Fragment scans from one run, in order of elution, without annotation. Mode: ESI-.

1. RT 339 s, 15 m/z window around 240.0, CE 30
{"peaks": [[57.0331, 8], [59.0123, 8], [61.9868, 3], [68.9941, 3], [79.9560, 5], [83.0487, 3], [87.0074, 22], [97.0642, 6], [102.0038, 3], [103.0002, 9], [110.9740, 3], [116.9273, 7], [118.9649, 17], [136.9315, 5], [138.9276, 3], [142.9234, 3], [146.9599, 100], [150.9526, 5], [154.9463, 4], [164.9256, 3], [171.1013, 3], [174.9549, 70], [178.9323, 3], [181.1594, 10], [184.8761, 3], [194.9063, 3], [194.9261, 5], [196.9256, 3], [196.9422, 13], [210.9585, 5], [212.9372, 4], [223.0282, 4], [225.1481, 11], [233.1548, 4], [239.0675, 5], [239.2016, 9]]}

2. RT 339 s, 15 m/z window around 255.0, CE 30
{"peaks": [[57.0330, 7], [59.0123, 8], [61.9869, 3], [73.0279, 3], [73.5952, 3], [83.0486, 6], [87.0071, 7], [89.4534, 3], [97.0641, 4], [97.3445, 3], [107.9242, 3], [112.9844, 5], [115.9191, 13], [116.9271, 13], [129.0194, 6], [130.0156, 22], [130.9427, 3], [131.0122, 16], [147.8802, 3], [154.9466, 3], [172.4796, 3], [178.9106, 5], [183.1381, 6], [208.9201, 6], [210.9032, 3], [212.9006, 3], [213.0088, 3], [217.0343, 3], [218.0307, 4], [238.8998, 3], [250.1440, 3], [251.1259, 11], [251.1996, 3], [253.2152, 4], [255.1968, 18], [255.2325, 100]]}

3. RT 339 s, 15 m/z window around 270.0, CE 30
{"peaks": [[57.0332, 7], [59.0124, 4], [71.0489, 3], [75.0225, 2], [87.0074, 8], [91.7555, 3], [96.9587, 24], [97.0644, 3], [107.0490, 6], [116.9271, 3], [121.0280, 45], [125.9440, 2], [127.1115, 58], [129.1272, 3], [130.0160, 4], [130.9820, 5], [131.0124, 11], [134.0360, 100], [136.9315, 3], [138.9274, 4], [142.9241, 2], [147.0080, 12], [158.9767, 3], [165.0193, 3], [174.9544, 2], [180.9651, 9], [199.1691, 2], [208.9603, 5], [213.1850, 2], [224.9202, 3], [225.2219, 6], [233.1546, 9], [265.1479, 18], [266.1498, 4], [269.0461, 6], [269.2126, 17]]}

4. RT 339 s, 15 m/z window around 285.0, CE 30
{"peaks": [[57.0332, 5], [59.0124, 7], [87.0074, 8], [96.9586, 8], [97.0644, 7], [102.9873, 6], [118.9650, 12], [120.9606, 9], [127.1118, 8], [130.9823, 24], [132.9800, 9], [133.0274, 5], [134.0358, 7], [135.0396, 5], [136.9310, 9], [146.9599, 56], [148.9560, 16], [158.9775, 13], [160.9760, 5], [164.9261, 7], [174.9546, 39], [180.9656, 6], [194.9814, 8], [213.1850, 51], [214.1891, 6], [255.0297, 7], [267.1979, 6], [278.1480, 7], [281.1729, 10], [281.2494, 8], [283.1937, 7], [283.2290, 10], [283.2634, 100], [284.2663, 17], [285.0404, 22], [285.2072, 7]]}

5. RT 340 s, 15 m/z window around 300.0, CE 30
{"peaks": [[57.0330, 5], [59.0123, 4], [73.0279, 3], [79.9558, 3], [87.0074, 5], [96.9586, 11], [102.9554, 3], [108.0202, 7], [118.9650, 16], [136.9311, 10], [138.9282, 4], [146.9600, 100], [147.9629, 3], [155.1064, 3], [164.9260, 12], [166.9229, 5], [171.1023, 3], [174.9550, 65], [180.9653, 4], [183.0109, 25], [184.0159, 5], [196.9426, 6], [210.9599, 3], [224.9370, 3], [253.2527, 3], [277.0861, 3], [279.2321, 4], [293.1799, 5], [297.1190, 4], [297.1527, 45], [297.2428, 67], [298.1568, 5], [298.2466, 14], [299.1991, 4], [299.2584, 23], [300.2614, 5]]}

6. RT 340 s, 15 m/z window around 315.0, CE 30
{"peaks": [[57.0330, 7], [59.0123, 3], [61.9869, 3], [73.0279, 3], [83.0488, 2], [87.0071, 6], [91.7612, 2], [96.9585, 7], [97.0645, 3], [99.0436, 3], [112.9840, 3], [116.9273, 2], [146.9600, 17], [150.9530, 2], [161.0710, 4], [174.9554, 12], [180.9651, 2], [183.0110, 63], [184.0168, 9], [185.0074, 3], [196.9429, 3], [197.0269, 3], [199.1695, 2], [251.1269, 5], [283.0855, 2], [307.6047, 2], [308.7461, 2], [311.1684, 100], [311.2599, 6], [312.1719, 21], [313.1064, 4], [313.1649, 7], [313.2398, 3], [313.2735, 3], [315.2536, 2]]}

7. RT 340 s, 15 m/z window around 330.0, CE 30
{"peaks": [[57.0331, 5], [59.0123, 4], [68.9942, 3], [70.7567, 2], [80.2509, 2], [87.0072, 5], [89.6259, 2], [94.6507, 2], [96.9586, 3], [97.0645, 3], [99.0438, 3], [115.9192, 4], [125.0579, 2], [134.0362, 2], [142.9233, 2], [146.9603, 2], [164.9048, 2], [183.0111, 65], [184.0164, 7], [197.0264, 3], [210.9042, 3], [213.1851, 4], [218.1293, 2], [237.6882, 3], [238.8972, 3], [239.0748, 3], [271.1758, 5], [299.1726, 4], [309.2439, 3], [325.1840, 100], [326.1888, 20], [327.1841, 4], [327.2551, 3], [328.5421, 2], [329.1613, 3], [329.2867, 3]]}

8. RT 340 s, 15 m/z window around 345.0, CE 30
{"peaks": [[57.0332, 9], [59.0124, 7], [87.0073, 10], [91.7547, 5], [95.0489, 6], [96.9587, 6], [99.0438, 6], [99.9242, 5], [112.9842, 7], [118.9651, 18], [120.9606, 7], [127.1116, 9], [134.0359, 10], [146.9598, 21], [148.9543, 5], [160.9757, 16], [161.4785, 5], [172.9762, 6], [180.9651, 12], [183.0110, 84], [184.0149, 9], [186.9147, 9], [196.9443, 5], [201.0074, 5], [213.1857, 18], [277.1430, 6], [313.1336, 12], [315.1490, 14], [339.1997, 100], [339.2896, 50], [340.2035, 29], [340.2923, 9], [341.2683, 6], [341.3075, 11], [343.1428, 34], [344.1487, 7]]}

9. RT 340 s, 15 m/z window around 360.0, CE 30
{"peaks": [[57.0331, 50], [59.0125, 20], [61.9867, 22], [78.1500, 21], [84.0153, 20], [86.2849, 20], [87.0074, 56], [96.9582, 23], [97.0644, 31], [101.0231, 25], [116.9272, 25], [118.9648, 19], [129.0547, 21], [130.9827, 29], [134.0360, 100], [136.9306, 23], [146.9605, 71], [149.0598, 69], [160.9759, 27], [164.0721, 22], [164.9264, 27], [173.0587, 31], [174.9552, 34], [178.9322, 37], [180.9660, 25], [183.0114, 31], [191.9873, 22], [192.0053, 23], [194.9823, 37], [196.9427, 98], [213.1865, 26], [224.9380, 78], [297.1529, 28], [297.2433, 30], [310.9251, 31], [352.4503, 21]]}

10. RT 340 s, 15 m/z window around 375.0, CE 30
{"peaks": [[57.0331, 24], [59.0124, 18], [63.7807, 7], [73.3269, 9], [86.5086, 8], [87.0074, 20], [97.0641, 13], [115.9196, 17], [124.0259, 8], [146.9596, 100], [174.9550, 72], [183.0117, 19], [196.9433, 22], [210.0715, 28], [228.2525, 9], [236.9069, 11], [264.9020, 20], [287.9465, 9], [311.1681, 38], [313.1778, 9], [320.6622, 8], [326.9021, 15], [337.2114, 11], [341.7305, 8], [373.1829, 11]]}

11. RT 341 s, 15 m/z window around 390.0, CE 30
{"peaks": [[57.0331, 61], [59.0123, 55], [63.4787, 22], [77.4724, 25], [79.9459, 29], [83.0487, 52], [87.0072, 66], [96.9585, 37], [97.0655, 28], [99.2046, 25], [115.5804, 25], [146.9600, 49], [178.4026, 26], [183.0110, 39], [271.1782, 43], [278.2181, 28], [325.1841, 100], [387.2732, 68]]}

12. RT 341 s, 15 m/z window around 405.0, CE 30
{"peaks": [[54.7082, 14], [57.0332, 49], [59.0124, 30], [65.3602, 17], [67.6935, 13], [74.1683, 14], [80.9636, 20], [83.0486, 18], [87.0072, 29], [89.0169, 15], [96.9760, 14], [97.0644, 22], [101.7796, 16], [111.0803, 18], [116.3105, 19], [118.9649, 17], [120.9743, 20], [146.9603, 100], [174.9552, 49], [190.4592, 16], [227.5970, 16], [259.0879, 18], [261.1066, 19], [313.1341, 20], [315.1490, 38], [339.1981, 26], [343.1424, 87], [389.2559, 40]]}

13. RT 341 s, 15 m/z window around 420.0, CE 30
{"peaks": [[53.1727, 20], [57.0332, 64], [59.0120, 21], [61.9868, 21], [78.3095, 25], [80.6030, 26], [87.0071, 56], [87.8153, 27], [91.4738, 24], [91.5221, 22], [97.0645, 28], [99.9243, 79], [109.1621, 27], [115.9193, 53], [146.9601, 100], [174.9547, 83], [177.9030, 61], [180.9659, 32], [196.9424, 32], [204.4393, 26], [225.6711, 27], [243.9389, 29], [254.2835, 25], [264.8750, 26], [264.9008, 43], [280.8966, 37], [308.8940, 28], [326.9009, 41], [339.2944, 31], [359.5035, 28], [381.1118, 32], [389.2551, 49]]}

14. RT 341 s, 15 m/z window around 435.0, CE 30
{"peaks": [[56.1260, 14], [57.0332, 24], [59.0123, 13], [61.2683, 11], [83.0488, 25], [85.5155, 12], [87.0072, 19], [92.0155, 16], [99.9246, 13], [113.0594, 22], [115.9199, 15], [126.2161, 14], [136.9308, 17], [146.9599, 100], [165.0557, 16], [174.9552, 97], [188.9451, 14], [264.9016, 32], [326.9008, 15], [340.9202, 17], [428.2360, 15]]}

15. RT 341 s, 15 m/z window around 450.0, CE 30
{"peaks": [[54.7289, 25], [57.0331, 73], [59.0124, 47], [61.9869, 38], [70.0760, 23], [83.0488, 31], [86.4591, 26], [87.0074, 68], [87.9882, 26], [97.0643, 46], [98.2091, 29], [99.9244, 54], [112.9975, 27], [115.9192, 43], [118.9662, 34], [120.4394, 30], [146.9603, 100], [154.9458, 28], [174.9550, 49], [186.1414, 30], [189.4485, 26], [209.9583, 28], [237.0856, 37], [254.8733, 30], [273.2461, 30], [325.1845, 47], [389.2555, 52], [426.4684, 31], [447.6389, 33]]}

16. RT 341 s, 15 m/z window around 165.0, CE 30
{"peaks": [[68.9943, 100], [94.9792, 2], [102.9873, 10], [104.9850, 2], [108.9360, 3], [111.0802, 2], [115.0752, 3], [116.9272, 34], [117.9273, 4], [118.9649, 4], [130.9824, 9], [132.9803, 5], [136.9311, 16], [138.9281, 5], [142.9237, 5], [147.0439, 3], [160.9345, 4], [162.8388, 2], [163.8392, 5]]}

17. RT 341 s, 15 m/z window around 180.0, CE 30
{"peaks": [[90.9700, 2], [116.9272, 6], [118.9649, 57], [125.0958, 2], [146.9600, 100], [147.9633, 3], [150.9529, 3], [154.9462, 7], [168.9617, 3], [174.9552, 6], [177.0181, 8]]}

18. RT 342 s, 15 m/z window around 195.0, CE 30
{"peaks": [[57.0331, 13], [57.9968, 12], [58.9932, 65], [59.0124, 15], [61.9869, 75], [73.0281, 13], [87.0074, 11], [99.9242, 46], [115.9192, 24], [120.0440, 9], [125.0958, 14], [129.0549, 10], [135.0442, 14], [135.0801, 9], [139.1115, 75], [142.9240, 21], [144.8646, 11], [154.9460, 24], [155.1064, 40], [156.9431, 14], [160.8406, 14], [163.9500, 12], [168.9618, 100], [169.9615, 10], [170.9359, 22], [172.9331, 11], [177.9020, 30], [182.9762, 10], [183.1016, 18], [186.9731, 14], [191.0145, 12], [191.1069, 17], [193.0124, 10], [193.0854, 10], [194.9055, 28], [195.1376, 11]]}

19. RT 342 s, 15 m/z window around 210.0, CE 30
{"peaks": [[57.0331, 24], [134.9594, 16], [141.9273, 15], [142.9238, 39], [144.0077, 98], [178.9096, 26], [180.9648, 100], [182.9619, 18], [182.9777, 29], [197.9914, 61], [207.0121, 27]]}

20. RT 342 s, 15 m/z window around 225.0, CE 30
{"peaks": [[57.0331, 4], [59.0122, 4], [73.0282, 4], [87.0073, 5], [97.0643, 3], [99.9244, 4], [115.9194, 6], [118.9649, 4], [130.9824, 10], [132.9797, 6], [136.9308, 5], [142.9237, 15], [146.9603, 7], [158.9772, 5], [160.9750, 3], [164.9253, 6], [165.1271, 4], [166.9852, 6], [167.1430, 79], [168.1461, 10], [177.9018, 9], [178.9323, 4], [180.9650, 16], [183.1377, 7], [184.8758, 4], [191.9164, 5], [194.9810, 15], [196.9426, 13], [196.9933, 10], [198.9396, 4], [211.1333, 100], [212.1362, 13], [218.0301, 9], [219.0269, 12], [223.0953, 4], [225.1846, 7]]}

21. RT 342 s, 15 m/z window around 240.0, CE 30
{"peaks": [[57.0330, 8], [59.0123, 9], [61.9869, 4], [79.9558, 6], [83.0487, 4], [85.0279, 5], [87.0074, 26], [97.0647, 7], [102.9999, 17], [116.9274, 7], [118.9651, 21], [135.0802, 4], [136.9310, 7], [138.9282, 5], [142.9237, 10], [146.9600, 100], [147.9634, 4], [153.0905, 5], [154.9469, 8], [171.1375, 5], [174.9549, 67], [175.9583, 4], [177.9020, 4], [181.1588, 12], [194.9256, 5], [196.9424, 16], [197.1533, 4], [202.8882, 4], [205.9337, 4], [210.9587, 7], [223.0285, 3], [225.1486, 13], [233.1538, 5], [236.9848, 4], [239.0667, 6], [239.2007, 11]]}

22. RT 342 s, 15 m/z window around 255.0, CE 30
{"peaks": [[57.0332, 6], [59.0125, 5], [61.9868, 3], [73.0280, 3], [79.9559, 3], [80.9634, 3], [83.0486, 3], [87.0075, 5], [97.0647, 2], [99.0440, 3], [101.1687, 2], [112.9844, 4], [115.9193, 9], [116.7343, 2], [116.9272, 7], [129.0200, 4], [130.0158, 16], [131.0125, 13], [176.0115, 2], [183.1378, 4], [195.1741, 3], [210.9042, 4], [213.0087, 3], [217.0332, 3], [218.0304, 4], [238.8993, 3], [251.1262, 12], [251.5343, 2], [253.0488, 2], [253.2173, 5], [255.1970, 16], [255.2330, 100]]}

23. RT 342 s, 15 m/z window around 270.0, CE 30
{"peaks": [[57.0331, 5], [59.0125, 8], [73.0279, 3], [79.9560, 3], [87.0074, 8], [96.9587, 28], [104.9829, 3], [107.0490, 9], [116.9264, 4], [121.0282, 53], [127.1115, 56], [129.1271, 3], [130.0159, 5], [130.9824, 7], [131.0121, 11], [132.9791, 3], [134.0360, 100], [135.0441, 3], [138.9272, 3], [145.0285, 3], [146.9599, 5], [147.0075, 13], [165.0186, 3], [174.9552, 4], [180.9654, 9], [190.9983, 3], [205.1588, 6], [207.0120, 3], [213.1855, 3], [225.2213, 4], [233.1546, 8], [252.9152, 3], [265.1475, 24], [269.0462, 7], [269.2123, 15], [269.2478, 3]]}

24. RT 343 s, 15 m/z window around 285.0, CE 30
{"peaks": [[57.0332, 5], [59.0123, 10], [87.0072, 10], [96.9587, 11], [102.9877, 5], [118.9647, 13], [120.9607, 10], [126.9024, 5], [127.1113, 5], [128.1146, 5], [130.9820, 24], [132.9800, 9], [134.0364, 8], [135.0397, 11], [136.9311, 9], [146.9600, 51], [148.9556, 7], [158.9775, 12], [174.9549, 32], [180.9650, 4], [194.9809, 6], [213.1852, 66], [214.1895, 10], [257.1057, 4], [278.1474, 8], [281.1731, 7], [281.2486, 8], [283.1937, 5], [283.2316, 8], [283.2636, 100], [283.2936, 7], [284.2355, 5], [284.2661, 25], [285.0407, 16], [285.2054, 4], [285.2427, 6]]}

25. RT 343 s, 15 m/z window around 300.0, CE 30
{"peaks": [[57.0331, 4], [59.0124, 5], [61.9869, 4], [83.0487, 3], [87.0072, 8], [96.9585, 9], [97.0642, 3], [108.0202, 6], [118.9649, 15], [132.9801, 4], [136.9311, 12], [138.9285, 5], [146.9599, 100], [147.9632, 4], [164.9264, 11], [166.9235, 3], [174.9550, 68], [175.9585, 3], [183.0111, 22], [196.9426, 7], [214.1686, 2], [221.1531, 4], [228.9245, 2], [238.2916, 2], [277.0872, 5], [293.1788, 4], [297.1529, 38], [297.2428, 60], [297.2763, 5], [298.1555, 7], [298.2473, 9], [299.1493, 5], [299.2011, 74], [299.2548, 23], [300.2046, 18], [300.2616, 3]]}

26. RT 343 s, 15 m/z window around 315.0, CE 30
{"peaks": [[57.0331, 7], [59.0124, 3], [61.9867, 5], [73.0280, 3], [79.9558, 3], [87.0071, 3], [96.9584, 5], [97.0643, 3], [99.0437, 5], [99.9241, 2], [118.9648, 2], [146.9599, 12], [174.9551, 9], [183.0110, 62], [184.0161, 9], [197.0275, 2], [199.1699, 3], [216.0106, 2], [241.2154, 3], [251.1264, 3], [285.0988, 2], [311.1685, 100], [311.2593, 6], [312.1720, 16], [313.1057, 3], [313.1642, 3], [313.2393, 2], [313.2766, 4]]}

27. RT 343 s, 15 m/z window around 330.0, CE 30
{"peaks": [[57.0330, 6], [59.0124, 2], [68.9941, 2], [79.9559, 2], [87.0071, 5], [96.9587, 3], [97.0641, 4], [115.9191, 3], [116.9273, 2], [119.0485, 2], [132.9794, 2], [146.9597, 3], [180.9642, 3], [183.0111, 61], [184.0172, 9], [197.0267, 6], [271.1764, 2], [299.1693, 2], [311.2773, 2], [325.1837, 100], [326.1869, 21], [327.1812, 5], [327.2534, 3], [329.2870, 3]]}

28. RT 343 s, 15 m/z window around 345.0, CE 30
{"peaks": [[57.0331, 8], [59.0124, 9], [72.9285, 4], [87.0073, 11], [96.9586, 11], [113.8568, 4], [118.9649, 14], [121.0288, 5], [127.1119, 7], [134.0359, 8], [138.9273, 4], [146.9599, 17], [148.9550, 7], [160.9761, 10], [162.9818, 4], [180.9656, 13], [182.0128, 5], [183.0112, 76], [184.0161, 12], [186.9135, 9], [194.9806, 5], [213.1859, 11], [214.9078, 6], [277.1448, 6], [281.1750, 7], [310.9251, 6], [313.1326, 9], [315.1472, 6], [339.1993, 100], [339.2891, 30], [340.2028, 21], [340.2947, 12], [341.1431, 6], [341.1904, 4], [341.3055, 7], [343.1416, 21]]}

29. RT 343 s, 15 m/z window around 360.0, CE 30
{"peaks": [[57.0331, 41], [59.0124, 25], [61.9869, 18], [70.4752, 14], [86.2893, 13], [87.0073, 30], [91.7619, 13], [96.9588, 22], [97.0644, 29], [115.9193, 14], [132.9800, 22], [134.0360, 59], [136.9316, 17], [146.9602, 31], [149.0594, 27], [158.0361, 16], [160.7439, 14], [160.9760, 15], [173.0600, 22], [174.9549, 18], [178.9325, 15], [183.0112, 23], [186.7498, 14], [194.9813, 18], [196.9422, 65], [224.9385, 38], [292.9217, 14], [297.1528, 26], [297.2422, 16], [299.2016, 41], [310.9252, 27], [326.9008, 21], [353.3056, 100], [354.3089, 28], [355.2829, 26], [355.3224, 35]]}

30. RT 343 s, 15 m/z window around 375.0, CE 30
{"peaks": [[55.6987, 10], [57.0331, 18], [59.0123, 14], [71.6053, 9], [84.9036, 10], [87.0074, 21], [89.5456, 11], [92.7658, 11], [97.0644, 15], [115.9194, 19], [146.9596, 88], [174.9551, 100], [183.0109, 16], [196.9431, 32], [210.0715, 35], [215.3902, 11], [264.9017, 28], [311.1690, 31], [326.9014, 14], [373.1847, 18]]}

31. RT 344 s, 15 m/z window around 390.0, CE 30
{"peaks": [[50.4232, 15], [55.9401, 18], [57.0331, 59], [57.2057, 15], [58.2253, 17], [59.0125, 36], [59.6267, 16], [60.1787, 17], [60.5147, 16], [71.0125, 22], [71.0275, 19], [73.0280, 26], [83.0488, 36], [87.0074, 67], [95.0487, 23], [97.0643, 22], [115.9191, 39], [145.2804, 20], [146.9606, 48], [174.9557, 34], [183.0115, 46], [196.9432, 34], [206.7408, 22], [325.1847, 100], [326.1887, 25], [385.1866, 27], [385.2944, 29], [387.2767, 42]]}

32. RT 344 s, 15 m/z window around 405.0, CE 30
{"peaks": [[57.0331, 36], [59.0123, 35], [80.0254, 17], [80.9640, 17], [83.0487, 18], [87.0073, 35], [97.0644, 35], [99.0446, 17], [101.7298, 17], [102.8353, 16], [113.0594, 22], [128.5554, 22], [136.9315, 28], [146.9595, 100], [174.9550, 35], [179.9106, 20], [196.9401, 22], [259.0872, 34], [270.9266, 29], [282.3791, 21], [315.1485, 23], [339.1996, 35], [343.1436, 57], [365.3436, 21], [389.2560, 54], [390.2623, 29], [391.3229, 27]]}

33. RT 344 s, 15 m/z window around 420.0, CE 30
{"peaks": [[51.8959, 22], [57.0331, 61], [57.6473, 24], [59.0124, 43], [60.0596, 25], [62.0006, 26], [73.5526, 25], [74.6590, 25], [87.0074, 70], [91.7002, 31], [96.9586, 36], [97.0644, 39], [99.9243, 100], [115.9194, 89], [118.9647, 45], [120.4638, 28], [146.9598, 90], [148.9556, 37], [173.9428, 42], [174.9541, 77], [176.8945, 40], [177.9019, 63], [194.1133, 31], [194.9055, 44], [222.7605, 30], [264.9018, 58], [326.9007, 51], [389.2562, 58]]}

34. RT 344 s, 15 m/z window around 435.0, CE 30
{"peaks": [[51.8833, 11], [55.9054, 11], [57.0332, 24], [68.2729, 12], [73.0278, 17], [74.9031, 13], [79.3547, 11], [83.0490, 41], [85.7920, 11], [87.0075, 25], [87.2484, 12], [91.7619, 26], [96.9582, 13], [97.0645, 21], [99.9242, 27], [100.2415, 11], [110.6051, 13], [114.9130, 12], [115.9196, 21], [125.0958, 14], [126.1668, 14], [134.9506, 13], [143.0408, 12], [146.9601, 96], [164.3421, 12], [174.9551, 100], [196.9427, 16], [219.2008, 13], [264.9011, 25], [304.9154, 22], [350.1780, 15]]}

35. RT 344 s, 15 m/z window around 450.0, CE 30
{"peaks": [[55.1892, 23], [57.0332, 51], [57.0383, 23], [59.0125, 55], [61.9869, 49], [79.2772, 27], [84.5397, 29], [87.0074, 60], [97.0645, 59], [99.9241, 44], [136.9316, 33], [137.0145, 32], [138.7603, 28], [146.9603, 40], [174.9553, 72], [196.9430, 62], [264.9012, 43], [325.1856, 42], [346.9221, 32], [389.2552, 100], [407.2627, 51]]}

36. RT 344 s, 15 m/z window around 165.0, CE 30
{"peaks": [[68.9943, 100], [94.9790, 2], [102.9873, 10], [104.9851, 3], [108.9360, 3], [111.0800, 3], [115.0751, 3], [116.9271, 35], [117.9273, 5], [118.9649, 6], [130.9823, 10], [132.9802, 6], [136.9310, 15], [138.9281, 6], [142.9236, 6], [146.9601, 2], [147.0440, 2], [153.0910, 2], [160.9342, 4], [163.8391, 5]]}

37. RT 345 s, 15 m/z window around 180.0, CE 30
{"peaks": [[90.9698, 2], [116.9271, 7], [118.9649, 59], [133.0284, 2], [146.9599, 100], [147.9635, 3], [150.9530, 3], [154.9462, 7], [168.9613, 3], [174.9549, 7], [177.0181, 7]]}

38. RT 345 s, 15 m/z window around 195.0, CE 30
{"peaks": [[57.0331, 22], [57.9967, 16], [58.9932, 54], [59.0123, 14], [61.9870, 89], [87.0073, 23], [99.9245, 49], [102.9471, 10], [115.9194, 37], [118.9644, 11], [125.0958, 11], [129.0539, 18], [135.0436, 15], [139.1116, 76], [142.9238, 13], [143.9315, 9], [150.9151, 10], [153.9117, 10], [154.9461, 25], [155.1060, 40], [156.9423, 12], [160.8409, 12], [162.8376, 11], [168.9619, 100], [169.9615, 13], [170.9361, 25], [172.9326, 15], [176.8945, 18], [177.9023, 21], [182.9779, 25], [183.1015, 24], [186.9721, 13], [191.0143, 11], [191.1063, 23], [193.0123, 9], [194.9048, 30]]}

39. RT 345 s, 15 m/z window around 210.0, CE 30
{"peaks": [[57.0332, 13], [59.0123, 9], [87.6883, 7], [90.4957, 9], [100.3818, 8], [105.4078, 7], [109.0651, 9], [115.9188, 13], [116.9269, 22], [120.9609, 8], [127.1467, 7], [131.0120, 10], [134.9588, 9], [142.9236, 39], [144.0076, 58], [151.0027, 16], [152.9690, 12], [158.0111, 8], [159.0069, 14], [160.9339, 10], [162.9538, 12], [168.9627, 7], [171.0192, 13], [177.9021, 12], [178.9094, 34], [180.9649, 100], [181.9658, 23], [182.9628, 18], [182.9779, 13], [186.9153, 7], [190.6542, 7], [197.9906, 52], [199.8499, 7], [204.0291, 18], [207.0113, 28], [207.1384, 11]]}

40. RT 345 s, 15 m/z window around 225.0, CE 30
{"peaks": [[57.0330, 6], [59.0124, 5], [71.0123, 3], [87.0070, 6], [115.9190, 5], [116.9270, 3], [118.9647, 6], [130.9824, 14], [132.9805, 6], [136.9307, 8], [141.9275, 3], [142.9234, 11], [146.9603, 7], [152.9322, 3], [164.9262, 7], [166.9848, 9], [167.1430, 83], [168.1469, 11], [177.9019, 7], [178.9318, 6], [180.9653, 12], [181.9655, 3], [183.1382, 5], [191.9175, 5], [194.9043, 4], [194.9805, 18], [195.9825, 4], [196.9431, 15], [196.9932, 8], [198.9383, 5], [202.8862, 4], [211.1332, 100], [212.1370, 14], [218.0307, 7], [219.0273, 10], [225.1855, 9]]}

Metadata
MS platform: Thermo Q Exactive Orbitrap
Material: small molecule standard mixes
Run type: standard
Method: negative ion mode, C18 reversed phase
This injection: pulldowngroup: standards; chromatography: Reversed phase; Thermo Hypersil GOLD aQ C18 (100 x 2.1mm,1.9um)
Dataset: The native small molecule interaction landscape of transcription factors and essential enzymes in E. coli
